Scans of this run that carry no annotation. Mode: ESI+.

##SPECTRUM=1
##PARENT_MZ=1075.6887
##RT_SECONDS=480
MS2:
685.4342	100.0
686.4376	54.4
413.2657	38.1
414.2679	13.5
687.4393	12.5
301.1378	7.2
//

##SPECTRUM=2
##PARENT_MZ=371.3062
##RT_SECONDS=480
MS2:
101.0581	100.0
129.0553	80.2
112.0535	47.6
109.9084	35.3
80.9658	29.4
102.0658	28.3
141.0510	24.6
111.0474	23.5
147.0606	23.5
234.1301	23.5
287.0134	23.5
223.1370	23.0
236.1353	21.4
129.0923	20.3
161.1359	20.3
267.2911	19.3
130.0597	18.2
317.2054	17.1
368.4158	17.1
369.2414	17.1
64.0209	16.6
202.1560	15.5
//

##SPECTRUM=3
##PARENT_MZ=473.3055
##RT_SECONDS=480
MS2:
305.1302	100.0
361.1894	69.2
249.0691	62.5
471.3615	24.8
250.0714	20.4
306.1350	19.9
362.1961	15.6
417.2601	15.4
147.1134	14.9
308.1255	14.9
205.9516	13.7
342.3907	13.2
307.1516	12.3
293.0298	12.0
229.1651	11.3
248.9203	11.3
431.0882	11.3
325.2998	11.1
361.2913	11.1
174.0426	10.8
419.2687	10.8
173.0331	10.6
//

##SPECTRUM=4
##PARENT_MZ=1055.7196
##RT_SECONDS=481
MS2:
685.4355	100.0
393.2966	46.7
686.4377	45.5
394.3008	12.5
687.4407	10.6
149.0231	5.5
//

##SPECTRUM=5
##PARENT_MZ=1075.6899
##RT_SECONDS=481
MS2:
685.4334	100.0
686.4338	60.3
413.2643	45.5
687.4418	9.3
414.2678	6.9
415.2911	4.6
411.3144	3.9
//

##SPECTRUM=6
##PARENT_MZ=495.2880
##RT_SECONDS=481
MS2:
318.8080	100.0
332.2213	89.5
247.1053	87.8
107.0930	84.2
363.8037	80.7
434.0560	77.2
442.2300	77.2
131.0740	71.9
199.7941	71.9
493.3328	71.9
244.1326	70.2
451.8077	70.2
390.6627	68.5
433.2975	68.5
291.7976	64.9
320.0297	64.9
481.2918	64.9
199.1757	61.4
451.3467	59.7
110.0984	56.2
220.1087	56.2
269.1947	56.2
//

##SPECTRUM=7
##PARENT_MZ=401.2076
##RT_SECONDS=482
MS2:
324.6537	100.0
192.1467	66.7
262.0448	64.5
253.1069	60.2
230.0578	58.0
280.0770	52.9
329.0546	49.3
249.0866	48.6
278.0782	47.1
147.0659	46.4
352.6805	45.7
353.6843	44.9
356.1642	40.6
271.1052	39.1
354.6670	38.4
118.9643	37.7
222.0221	37.7
258.0657	37.7
354.1853	37.7
84.8639	37.0
250.0236	36.2
297.1187	34.8
//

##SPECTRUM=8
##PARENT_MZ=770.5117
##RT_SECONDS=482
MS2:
108.0807	100.0
109.0764	40.6
685.4401	18.6
607.3895	17.2
686.4403	15.2
727.3876	13.3
110.0796	12.0
686.4525	11.2
219.1741	10.7
495.2753	10.5
664.4509	9.3
686.1180	8.5
551.3229	8.2
594.3959	7.5
767.1721	7.5
160.9691	7.4
437.2757	7.3
168.8176	7.1
439.2044	7.0
548.0204	7.0
552.3293	7.0
533.3635	6.8
//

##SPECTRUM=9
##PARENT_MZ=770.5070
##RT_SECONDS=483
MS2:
108.0810	100.0
685.4315	33.8
109.0750	18.7
110.0763	13.6
686.4284	13.3
439.2033	11.5
767.5020	10.0
495.2673	8.8
111.0976	8.4
175.1260	7.4
318.1808	7.2
454.2945	7.1
347.2247	7.0
745.4638	6.7
383.1303	6.5
438.2793	6.5
593.5471	6.5
336.9761	6.4
447.9576	6.4
725.4120	6.4
770.5149	6.4
352.2123	6.2
//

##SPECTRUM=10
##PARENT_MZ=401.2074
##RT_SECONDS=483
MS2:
352.6726	100.0
262.0486	79.8
191.1394	68.4
291.0788	67.6
344.6629	61.1
271.1066	56.8
222.0205	56.1
280.0754	54.0
107.0888	43.2
353.1858	41.0
222.0441	40.3
208.0325	39.6
246.0894	38.1
317.1224	37.4
265.0482	36.7
282.9510	36.7
367.1024	36.0
135.0805	35.3
156.9516	34.5
175.1128	34.5
182.0251	34.5
218.0347	33.8
//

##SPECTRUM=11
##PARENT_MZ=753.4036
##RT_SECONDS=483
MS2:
685.4275	100.0
686.4350	66.0
94.0668	36.3
687.4356	31.7
750.5396	20.2
692.3987	19.7
495.2526	16.4
647.4268	16.1
664.4626	14.4
750.5044	14.1
626.3759	13.6
749.5062	13.6
625.8380	13.4
94.0419	12.8
662.4376	12.8
691.9111	12.6
641.4797	12.3
683.3784	12.3
691.4827	11.8
705.3798	11.8
299.1464	11.6
117.0874	11.3
//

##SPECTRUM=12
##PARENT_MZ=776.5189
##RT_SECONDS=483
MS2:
495.2612	100.0
439.2013	78.6
607.3849	68.7
663.4465	53.6
551.3287	43.5
114.0911	34.8
496.2661	33.0
383.1403	20.9
608.3983	20.3
383.1295	18.8
109.0873	18.3
609.4029	18.0
497.2863	17.4
498.2656	16.5
773.1708	16.5
108.0864	15.4
749.5179	15.4
190.1318	15.1
327.0789	15.1
679.4920	15.1
110.0858	14.8
552.3289	14.8
//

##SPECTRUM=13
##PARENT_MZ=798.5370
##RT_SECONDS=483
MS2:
136.1116	100.0
134.0945	26.3
137.1079	24.9
795.5479	12.6
495.2624	10.6
551.3363	10.4
219.1736	9.1
439.2010	8.8
796.5198	8.3
138.0941	7.6
122.0876	7.4
264.1147	7.3
796.5563	7.1
52.0776	7.0
343.2971	6.8
140.0104	6.6
466.7974	6.3
663.4334	6.3
664.4634	6.3
307.1130	6.2
79.1068	6.1
134.0715	6.1
//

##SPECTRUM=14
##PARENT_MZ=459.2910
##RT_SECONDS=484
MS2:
291.1137	100.0
235.0516	96.2
347.1763	50.5
236.0558	26.4
348.1807	14.2
292.1171	13.6
147.1147	9.9
141.0106	9.2
159.0216	8.8
95.0494	8.0
160.0305	5.3
365.1759	5.2
293.1158	4.9
105.0667	4.5
132.0947	4.3
185.1293	3.3
456.4114	3.3
163.1433	3.3
404.2653	3.3
403.2366	3.1
140.9377	3.0
345.1662	3.0
//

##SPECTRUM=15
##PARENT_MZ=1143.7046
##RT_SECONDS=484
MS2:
685.4345	100.0
686.4383	44.7
481.2840	26.9
687.4393	10.6
482.2838	8.2
//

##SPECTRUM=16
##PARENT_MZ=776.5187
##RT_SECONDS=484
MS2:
495.2657	100.0
439.2000	88.0
114.0935	83.9
552.3356	69.9
551.3252	65.4
496.2671	56.2
607.3859	50.7
383.1449	33.2
663.4530	28.1
608.3886	27.1
551.1428	20.9
553.3347	19.9
590.3808	19.9
440.1985	19.2
116.1041	18.5
147.1337	18.5
327.0749	18.5
108.0758	18.2
142.9842	17.5
494.9504	17.5
609.4161	17.5
303.0009	17.1
//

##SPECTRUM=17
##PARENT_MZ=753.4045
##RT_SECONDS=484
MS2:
685.4349	100.0
94.0661	45.8
686.4339	40.2
687.4366	27.3
691.4269	19.2
751.4872	19.2
552.3303	14.4
675.9592	14.2
648.4181	13.3
472.4216	12.2
383.1465	12.0
403.2415	11.7
707.3221	11.3
549.3359	11.1
493.3222	10.6
662.4435	10.6
689.4127	10.6
92.0740	10.4
404.2453	10.4
496.2777	10.4
497.2956	10.2
525.3640	10.2
//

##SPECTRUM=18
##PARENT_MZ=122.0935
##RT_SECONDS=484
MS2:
106.0649	100.0
107.0738	58.8
107.1199	33.1
108.0675	29.7
107.0437	28.4
105.9940	25.7
//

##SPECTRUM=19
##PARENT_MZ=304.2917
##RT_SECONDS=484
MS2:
91.0541	100.0
212.2399	87.9
234.2034	71.4
272.0305	60.4
198.1296	59.3
193.9993	56.1
149.1274	51.7
302.2901	51.7
288.1646	49.4
107.0663	48.3
92.0587	47.2
113.0608	47.2
213.2330	47.2
213.2534	45.0
181.1108	40.6
304.2951	40.6
162.9146	37.4
286.2083	37.4
247.1432	36.3
274.1685	35.2
284.1546	27.5
288.2660	24.2
//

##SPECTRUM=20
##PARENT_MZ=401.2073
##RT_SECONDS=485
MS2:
235.0456	100.0
262.0507	97.3
147.1138	78.0
105.0596	55.0
212.7857	55.0
326.1398	53.2
191.1819	51.4
291.1193	51.4
384.1874	51.4
177.1179	49.5
222.0171	49.5
296.1285	49.5
329.0767	49.5
342.1553	49.5
352.6846	49.5
249.0775	45.9
260.0455	45.9
175.0973	44.9
252.9214	44.9
298.1046	44.9
129.0833	44.0
353.6891	44.0
//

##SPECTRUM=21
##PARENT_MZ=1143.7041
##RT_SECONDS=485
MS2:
685.4351	100.0
686.4388	43.9
481.2847	25.3
687.4415	9.9
482.2867	6.4
//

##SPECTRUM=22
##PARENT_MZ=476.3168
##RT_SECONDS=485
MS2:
347.1756	100.0
235.0527	48.2
291.1134	47.0
348.1809	23.6
292.1181	13.3
147.1193	11.4
403.2416	9.1
177.1602	9.0
236.0567	7.5
349.1747	7.4
159.1136	6.3
291.2032	6.2
161.1310	6.0
473.1313	5.8
131.0901	5.7
237.0551	5.6
280.8460	5.6
360.1688	5.5
148.1179	5.4
215.0845	5.1
280.2626	5.1
396.2258	5.0
//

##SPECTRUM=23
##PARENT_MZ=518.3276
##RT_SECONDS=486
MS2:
481.2842	100.0
347.1777	53.8
235.0501	47.1
291.1147	33.7
348.1731	16.2
281.0562	9.2
292.1213	9.1
515.4422	8.4
236.0566	7.1
499.2906	6.7
404.2309	6.6
311.9457	5.5
403.2304	5.3
481.2050	5.2
147.1163	5.0
64.9704	4.9
135.1154	4.9
221.0016	4.8
201.2177	4.8
392.9324	4.7
404.2549	4.6
186.1191	4.4
//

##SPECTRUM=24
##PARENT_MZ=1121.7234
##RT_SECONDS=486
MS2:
495.2646	100.0
607.3898	85.4
551.3240	68.7
663.4546	53.8
608.3933	40.3
664.4617	39.2
552.3299	30.4
496.2682	28.4
459.3020	16.4
291.1150	15.3
461.3643	14.9
439.2081	14.2
602.8652	12.5
609.3905	12.3
454.2866	12.0
348.2124	11.8
440.1904	11.4
453.2944	11.4
792.0080	11.2
264.2865	10.9
463.3204	10.9
497.2711	10.9
//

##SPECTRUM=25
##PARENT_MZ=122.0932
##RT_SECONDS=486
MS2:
107.0740	100.0
106.0645	50.3
48.0051	28.0
93.0583	21.0
//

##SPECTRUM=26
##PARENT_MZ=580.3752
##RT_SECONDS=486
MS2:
122.0950	100.0
124.0872	54.6
466.2236	43.7
353.0962	36.3
465.2176	34.2
123.0933	26.9
511.2717	23.9
410.1423	23.3
409.1626	21.5
467.2357	21.2
111.0466	20.9
259.0480	20.7
578.3666	18.0
251.0494	17.1
315.1141	16.8
577.3452	16.2
147.1168	15.3
577.8671	15.3
45.0084	14.7
118.0133	14.7
213.0587	14.7
248.1078	14.7
//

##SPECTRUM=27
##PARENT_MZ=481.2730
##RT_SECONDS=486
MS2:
317.1331	100.0
261.0675	67.3
441.2933	67.3
217.1013	61.2
236.0620	60.2
301.0844	54.1
479.3815	50.0
121.0992	48.0
191.1818	48.0
349.8707	46.9
261.9521	45.9
120.0915	41.8
133.1054	40.8
346.8060	40.8
161.0602	39.8
439.2552	39.8
441.3351	39.8
447.2589	39.8
478.4406	39.8
123.1182	38.8
479.4556	37.8
479.2551	36.7
//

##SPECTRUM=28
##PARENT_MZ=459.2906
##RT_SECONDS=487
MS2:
235.0546	100.0
347.1747	93.9
291.1154	74.9
292.1120	32.9
457.3582	27.9
456.4183	25.5
234.1698	20.5
457.4195	18.8
237.0538	16.8
147.1220	16.1
153.1622	16.1
209.0106	16.1
457.4694	16.1
174.1346	15.8
215.1788	15.8
241.0822	15.4
95.0481	15.1
171.1428	15.1
401.3490	15.1
148.1324	14.4
293.1143	14.4
351.3055	14.4
//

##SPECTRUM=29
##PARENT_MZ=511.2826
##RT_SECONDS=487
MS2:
187.1538	100.0
406.8102	97.1
509.4071	97.1
508.3952	86.8
212.1096	82.4
242.8407	75.0
318.8089	75.0
287.1686	73.5
201.1583	69.1
319.7843	69.1
435.2722	69.1
217.1952	67.6
282.2151	67.6
509.2848	67.6
216.0615	66.2
95.0813	63.2
493.3971	61.8
394.6662	60.3
509.3515	60.3
341.2758	58.8
334.7477	57.4
377.8041	54.4
//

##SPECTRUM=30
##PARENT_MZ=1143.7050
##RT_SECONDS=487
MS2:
685.4385	100.0
686.4310	66.6
483.3652	20.6
599.3336	20.1
355.0709	18.1
638.6100	17.8
663.4579	17.3
607.3777	16.4
687.4256	16.1
479.3653	15.6
482.3494	15.3
485.3717	14.8
512.8343	14.2
226.9530	13.6
310.1834	13.1
477.4322	12.8
482.2749	12.8
484.3736	12.8
303.2329	12.5
486.3907	12.5
496.2705	12.5
151.1515	12.3
//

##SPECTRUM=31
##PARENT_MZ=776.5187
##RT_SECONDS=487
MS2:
551.3289	100.0
495.2645	72.0
607.3955	59.8
608.3903	50.1
439.2031	44.8
496.2679	43.6
609.3969	38.0
664.4505	34.3
552.3275	33.3
114.0889	28.7
663.4498	27.1
220.1886	20.6
383.1409	20.6
118.1248	17.8
236.2944	17.1
609.2169	17.1
200.1433	16.8
338.2564	16.8
281.0561	16.5
445.7701	16.5
118.0954	16.2
129.9916	16.2
//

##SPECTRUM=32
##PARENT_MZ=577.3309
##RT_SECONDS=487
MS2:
465.2257	100.0
575.3835	97.5
409.1522	91.1
466.2232	61.9
259.0500	59.4
353.0935	57.9
315.1219	56.9
183.0256	44.6
410.1593	37.1
354.0949	34.6
328.0735	34.2
575.5195	31.2
332.2578	27.7
575.6890	27.2
375.2281	26.2
482.2882	26.2
251.0319	25.7
407.7100	25.2
413.2304	25.2
356.1494	24.8
477.2529	24.8
103.0536	24.3
//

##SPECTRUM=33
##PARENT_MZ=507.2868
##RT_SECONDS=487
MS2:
505.3324	100.0
265.0613	36.4
321.1228	29.0
505.4226	26.9
377.1901	23.9
505.4346	23.2
504.3253	20.9
181.1054	19.9
378.1922	18.5
107.0725	17.8
89.0622	17.5
109.1024	17.5
164.9865	17.2
173.1327	17.2
335.7498	16.8
279.1640	15.8
348.1380	15.8
266.0690	15.5
445.2197	15.1
465.3274	14.8
182.8721	14.5
112.0514	14.1
//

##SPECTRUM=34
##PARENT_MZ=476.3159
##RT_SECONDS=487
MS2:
251.0495	100.0
291.1162	89.5
347.1868	84.2
439.3034	82.1
235.0529	58.9
220.2595	55.8
388.2434	52.6
419.2329	49.5
127.0605	48.4
431.0717	48.4
212.9661	47.4
433.0990	47.4
474.3410	46.3
187.1496	44.2
307.1167	44.2
364.1305	42.1
131.0766	40.0
363.1702	40.0
404.1650	40.0
461.4114	38.9
416.2949	37.9
100.9409	36.8
//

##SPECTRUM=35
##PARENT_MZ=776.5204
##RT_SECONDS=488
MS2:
495.2624	100.0
551.3251	58.1
607.3878	55.5
439.1994	48.0
383.1392	42.5
114.0930	29.9
664.4529	24.4
496.2660	24.1
444.8076	23.4
497.2666	19.1
440.2041	17.8
305.1800	16.8
773.9891	16.3
384.1515	15.8
112.0533	15.1
577.3655	14.8
117.0916	14.6
220.1824	13.1
301.0494	12.8
108.0794	12.6
115.1078	12.3
187.0812	12.3
//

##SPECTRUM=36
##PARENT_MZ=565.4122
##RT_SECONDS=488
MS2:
563.3716	100.0
565.4200	52.0
181.0515	32.0
111.0443	23.2
526.2680	23.2
563.1874	22.8
50.9306	20.8
237.1393	20.8
254.7474	20.8
301.0184	20.4
483.2365	20.4
95.0831	20.0
291.1144	20.0
203.1786	19.6
463.5380	18.8
469.2377	18.8
119.0858	18.4
235.0444	18.0
97.1005	17.6
519.3401	17.6
177.1626	17.2
550.5577	17.2
//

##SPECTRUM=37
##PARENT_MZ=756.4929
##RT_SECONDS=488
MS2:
94.0641	100.0
685.4238	85.3
687.4369	56.9
686.4365	55.5
647.4197	42.2
265.9578	38.1
756.4957	33.5
512.6713	31.6
70.9095	29.3
495.2475	29.3
753.5165	26.6
67.0564	24.3
245.1441	22.0
124.1183	21.6
402.2540	21.6
422.2860	21.6
507.2821	21.6
95.0637	20.6
346.2206	20.2
424.2672	20.2
495.2832	20.2
440.1979	19.7
//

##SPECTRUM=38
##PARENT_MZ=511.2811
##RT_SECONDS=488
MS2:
508.3059	100.0
283.8086	82.5
183.0900	72.5
468.3241	72.5
509.3839	72.5
239.1819	66.2
109.1106	65.0
450.3068	57.5
192.0991	56.3
287.1682	56.3
508.2598	56.3
203.8487	55.0
487.3141	53.8
236.2299	52.5
200.1571	51.3
493.4008	51.3
509.2969	51.3
289.7745	50.0
405.7906	48.7
163.1430	47.5
229.1860	47.5
352.2719	47.5
//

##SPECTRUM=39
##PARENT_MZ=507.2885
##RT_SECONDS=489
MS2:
505.3335	100.0
504.3098	43.1
121.0639	23.9
364.7949	23.9
148.0910	23.4
385.3618	23.4
423.2307	23.4
414.2784	22.5
158.8899	22.0
416.2943	22.0
91.0529	21.5
313.2014	21.1
287.1682	20.6
219.2029	20.1
336.2346	20.1
491.2942	20.1
112.1229	19.6
409.3347	19.6
279.1902	19.1
489.3109	19.1
368.1212	18.7
463.3109	18.7
//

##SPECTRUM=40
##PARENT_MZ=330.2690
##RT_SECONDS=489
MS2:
314.2475	100.0
315.2534	62.8
300.2296	28.8
230.1503	18.1
316.2565	17.3
148.1111	10.7
305.2031	10.7
244.1642	10.1
231.1567	9.7
258.1862	9.7
174.1290	9.6
291.1721	9.5
245.1744	8.9
294.2914	7.7
221.1936	7.4
236.0647	7.4
148.0668	7.3
266.2342	7.3
219.1116	7.0
207.9097	6.9
230.1916	6.9
260.2504	6.9
//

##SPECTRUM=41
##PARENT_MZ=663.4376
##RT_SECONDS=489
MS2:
495.2638	100.0
439.2025	69.7
383.1392	63.0
551.3259	53.4
327.0762	27.8
496.2679	26.8
440.2013	20.2
607.3883	10.7
384.1424	10.1
251.0476	8.9
328.0791	8.2
552.3337	7.4
385.1453	5.3
608.3978	4.8
147.1175	4.7
441.2027	4.4
307.1113	3.8
497.2682	3.4
553.3257	3.3
609.3805	3.3
//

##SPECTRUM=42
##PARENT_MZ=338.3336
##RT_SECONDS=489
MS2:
142.1260	100.0
296.3322	81.7
121.1008	59.1
226.2036	58.1
97.1005	53.8
149.1345	51.6
256.2650	51.6
269.2630	51.6
95.0827	50.5
102.0979	50.5
111.0799	49.5
128.1440	48.4
107.0867	47.3
211.1220	47.3
129.1418	43.0
299.2460	43.0
323.1168	43.0
336.1178	41.9
100.0774	40.9
223.1932	40.9
264.0239	37.6
321.3106	37.6
//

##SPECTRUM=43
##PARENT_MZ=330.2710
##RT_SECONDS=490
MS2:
314.2462	100.0
315.2551	49.9
300.2324	32.3
240.2720	16.9
230.1549	15.2
301.2414	13.5
316.2581	12.8
305.1960	12.6
245.1815	10.1
274.2100	9.5
231.1578	9.4
173.1115	8.5
315.1276	8.5
316.2911	8.5
317.2511	8.4
96.8673	8.0
234.7332	7.4
171.1061	7.2
260.1508	7.2
228.1458	7.1
107.0867	7.0
175.0878	7.0
//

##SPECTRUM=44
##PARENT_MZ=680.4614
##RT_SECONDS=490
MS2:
495.2650	100.0
439.2023	66.7
551.3228	65.8
607.3896	35.0
552.3329	34.8
383.1445	21.2
440.2079	19.2
608.3878	18.6
680.4537	15.7
496.2664	13.6
663.4562	12.7
327.0736	11.7
677.4052	10.8
553.3361	10.5
384.1448	10.0
678.4335	7.9
251.0417	7.5
664.4689	7.0
442.2113	6.9
307.1372	6.3
609.3940	6.3
108.0797	6.0
//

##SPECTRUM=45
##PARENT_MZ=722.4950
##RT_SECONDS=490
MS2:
685.4339	100.0
686.4349	22.5
495.2626	15.6
551.3269	10.0
439.2017	7.5
607.3835	6.5
496.2694	5.7
440.2057	4.4
552.3311	3.4
//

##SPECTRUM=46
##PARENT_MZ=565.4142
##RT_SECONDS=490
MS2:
563.3754	100.0
563.4255	15.8
523.3894	13.9
305.1800	13.6
310.3407	13.4
394.3454	12.4
361.2567	12.2
282.3017	11.7
181.0703	11.5
159.1146	11.2
363.1811	11.2
180.1955	11.0
278.1568	10.5
387.2003	10.5
451.2153	10.5
129.9846	10.0
235.0474	10.0
562.4344	10.0
271.1476	9.8
284.8254	9.8
122.0987	9.6
128.0719	9.3
//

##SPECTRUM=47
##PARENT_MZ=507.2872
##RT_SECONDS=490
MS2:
505.3322	100.0
504.4255	26.1
338.0948	17.8
229.8131	16.6
109.0997	16.2
121.0622	15.6
236.1320	15.6
105.0900	15.0
94.0746	14.3
393.3145	14.0
438.2373	14.0
394.3138	13.4
287.1715	13.1
371.2362	13.1
465.3052	13.1
475.2628	13.1
332.2465	12.4
487.4196	12.4
199.1671	12.1
271.1672	12.1
505.4187	12.1
259.0445	11.8
//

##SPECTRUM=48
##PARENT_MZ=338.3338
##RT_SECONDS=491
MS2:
125.0927	100.0
107.0834	93.3
149.1286	66.5
139.1100	65.1
111.1178	53.6
111.0790	43.5
254.2767	42.1
100.0754	40.2
205.1913	39.7
95.0859	37.8
97.0649	37.8
135.1156	34.4
163.1492	33.5
251.2399	31.1
142.1264	29.7
174.1319	29.7
109.1024	28.7
66.0303	27.8
93.1004	27.8
105.0720	26.8
128.1107	26.8
141.1313	26.8
//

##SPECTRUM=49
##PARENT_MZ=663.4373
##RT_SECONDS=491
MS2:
495.2669	100.0
551.3276	60.7
439.2027	56.1
383.1401	55.3
496.2648	43.1
327.0786	37.1
552.3261	25.6
384.1431	15.8
661.4556	15.7
251.0455	14.8
608.3897	14.4
328.0782	13.5
440.2068	12.3
553.3372	12.2
607.3922	6.1
225.0767	5.9
363.1638	5.6
307.1093	5.4
441.2107	5.4
512.3293	5.3
396.3865	4.8
467.3086	4.5
//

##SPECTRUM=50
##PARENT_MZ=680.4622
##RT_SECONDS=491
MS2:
495.2648	100.0
607.3921	62.5
496.2664	59.4
552.3292	51.6
383.1403	49.7
439.1979	41.4
551.3215	40.6
680.4598	38.6
327.0775	30.8
440.2039	30.6
608.3905	29.7
678.4608	25.0
677.4501	21.9
307.1116	20.6
384.1391	20.6
497.2825	15.8
553.3356	15.8
664.4628	13.5
439.3969	12.1
338.0952	11.9
512.2843	11.9
213.1282	11.7
//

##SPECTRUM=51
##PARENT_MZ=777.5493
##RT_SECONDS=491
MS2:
495.2648	100.0
607.3870	95.7
496.2871	49.0
551.3373	43.8
497.4149	31.7
552.3302	30.3
115.0738	28.8
705.4804	27.9
669.9691	27.4
141.9103	26.9
474.9639	26.9
495.7517	26.9
775.5434	26.9
157.1063	26.4
215.1328	26.4
758.4977	26.4
707.0038	25.0
118.0997	23.1
400.9820	23.1
207.0298	22.6
265.9618	22.6
383.1401	22.6
//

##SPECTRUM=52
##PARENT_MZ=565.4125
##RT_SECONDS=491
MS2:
563.3764	100.0
219.1754	29.1
562.4007	25.3
121.1057	22.2
226.9431	21.5
184.1015	13.4
323.2030	13.1
289.1483	12.9
269.2241	12.4
235.0416	12.2
122.0934	11.9
253.1143	11.9
555.7637	11.9
438.3836	11.7
557.1535	11.7
217.0983	11.5
232.1729	11.5
257.2220	11.5
475.1461	11.2
521.3690	10.7
562.5400	10.5
299.1327	10.3
//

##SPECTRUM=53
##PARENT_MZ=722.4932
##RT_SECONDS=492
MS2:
685.4342	100.0
686.4341	19.6
495.2650	15.2
552.3301	8.8
439.2005	8.3
551.3193	6.4
608.3984	6.4
607.3850	5.6
551.3551	4.5
129.9848	4.2
496.2685	3.8
609.3916	3.6
669.4385	3.6
664.4474	3.5
683.3162	3.5
720.5598	3.5
464.4903	3.3
383.1391	3.3
263.2357	3.2
440.2069	3.1
684.4433	3.1
472.2827	3.0
//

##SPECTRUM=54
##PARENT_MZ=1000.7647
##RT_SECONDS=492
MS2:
495.2663	100.0
551.3282	81.2
607.3900	73.7
663.4523	58.5
664.4546	49.4
552.3289	39.8
496.2701	38.7
608.3929	37.0
439.2033	23.1
440.2076	9.3
609.3924	9.2
497.2708	8.9
553.3416	6.7
383.1438	6.6
665.4556	6.5
342.2777	4.7
663.1404	3.1
//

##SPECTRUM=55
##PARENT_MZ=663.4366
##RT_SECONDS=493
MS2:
495.2620	100.0
551.3224	65.6
439.2001	61.8
383.1378	50.4
496.2693	46.8
552.3348	37.0
327.0793	28.9
384.1491	26.3
661.4625	25.6
440.2051	21.2
608.3876	19.9
601.4442	17.3
251.0468	16.5
607.3847	16.2
404.2973	12.8
549.3429	12.8
105.1330	12.4
363.1666	12.4
119.0860	12.2
165.0325	11.7
326.1549	11.7
642.4437	11.7
//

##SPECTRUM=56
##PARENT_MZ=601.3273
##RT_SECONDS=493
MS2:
599.3267	100.0
375.2051	38.6
134.0601	33.5
517.3790	32.4
599.5225	31.2
216.8903	30.1
425.2854	30.1
122.1089	29.5
98.9910	27.3
115.0355	27.3
599.4185	27.3
583.4276	26.1
137.1310	25.6
409.1542	25.6
120.0763	25.0
157.1488	25.0
181.0037	25.0
250.1435	25.0
318.7176	24.4
161.1360	23.3
175.1499	23.3
502.4130	23.3
//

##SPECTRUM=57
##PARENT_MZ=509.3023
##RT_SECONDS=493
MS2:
507.3235	100.0
465.3181	63.9
267.1774	43.6
150.0938	39.8
173.1642	39.8
205.1499	37.6
240.7919	35.3
280.8327	35.3
209.1949	33.8
334.8098	33.8
109.0981	33.1
219.2122	33.1
239.0254	33.1
64.0305	32.3
119.0885	32.3
355.2337	31.6
368.2441	31.6
495.7699	31.6
170.1549	30.8
438.3840	30.8
375.2283	30.1
506.3396	30.1
//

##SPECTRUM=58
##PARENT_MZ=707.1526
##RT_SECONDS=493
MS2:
705.5041	100.0
356.0760	76.4
551.3260	71.2
223.0590	66.0
705.4835	57.5
266.9931	56.8
285.0108	51.0
439.1925	49.0
339.3483	47.1
496.2755	46.4
225.0604	45.8
705.4670	44.4
357.0656	43.8
355.0647	43.1
651.3533	37.2
214.7675	35.9
109.9209	35.3
117.0897	34.6
430.0890	34.6
241.1410	34.0
247.1306	34.0
495.2659	33.3
//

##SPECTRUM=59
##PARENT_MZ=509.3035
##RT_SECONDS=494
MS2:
507.3459	100.0
507.4655	73.0
277.2090	55.5
171.1014	43.6
176.1102	40.5
497.0740	38.9
506.4858	38.9
108.0552	38.1
426.7975	38.1
471.3768	37.3
474.5440	37.3
374.3578	36.5
469.3683	36.5
249.1279	34.9
287.1757	34.9
87.9202	34.1
115.8953	34.1
190.8795	34.1
289.1015	33.3
323.2930	33.3
321.1600	32.5
95.0834	31.7
//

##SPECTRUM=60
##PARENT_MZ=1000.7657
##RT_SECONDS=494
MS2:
495.2651	100.0
551.3250	70.1
607.3881	66.2
663.4524	59.2
552.3291	36.1
608.3918	34.2
496.2666	27.2
664.4548	24.6
439.2050	21.0
440.2071	11.4
553.3290	9.0
383.1370	8.2
665.4625	7.9
497.2746	7.9
609.3966	4.6
974.3376	3.8
342.2744	3.7
493.4728	3.5
550.9822	3.1
584.4814	3.1
290.6807	3.0
//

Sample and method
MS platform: maXis
Study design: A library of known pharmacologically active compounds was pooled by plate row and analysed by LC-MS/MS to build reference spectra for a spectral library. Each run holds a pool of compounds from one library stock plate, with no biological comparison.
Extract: methanol
Run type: standard
Dose: 10 µM
Title: NIH Pharmacologically Active Library
